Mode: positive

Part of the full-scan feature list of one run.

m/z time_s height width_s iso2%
239.966 154 6.6e3 5 -
486.262 154 4.5e3 2 -
486.013 154 4.1e3 2 -
302.926 154 2.5e3 169 -
553.796 154 2.5e3 3 -
625.294 154 3.8e3 3 -
424.903 154 3.3e3 3 -
236.073 155 4.0e3 24 -
89.507 155 3.1e3 113 -
546.777 155 3.1e3 2 -
463.910 155 2.7e3 2 -
429.848 155 2.4e3 1 -
118.122 155 5.4e3 15 -
465.255 155 3.3e3 2 -
546.525 155 2.8e3 2 -
539.275 155 4.6e3 2 -
592.058 155 4.1e3 2 -
147.037 155 3.0e3 5 -
473.849 155 2.3e3 2 -
596.310 156 1.0e4 2 -
429.250 156 8.9e3 2 -
429.502 156 8.7e3 2 -
565.100 156 6.5e3 2 -
590.340 156 4.9e3 2 -
597.064 156 4.6e3 2 -
564.904 156 4.4e3 2 -
606.047 156 4.1e3 2 -
605.795 156 3.9e3 2 -
477.452 156 3.3e3 2 -
794.742 156 3.2e3 2 -
591.809 156 3.0e3 3 -
485.041 156 2.9e3 2 -
795.407 156 2.8e3 2 -
471.087 156 2.6e3 2 -
477.654 156 2.4e3 2 -
246.170 156 2.3e3 2 -
278.027 156 2.2e3 2 -
271.913 156 2.1e3 5 -
603.548 156 9.4e3 3 -
407.902 156 6.7e3 2 -
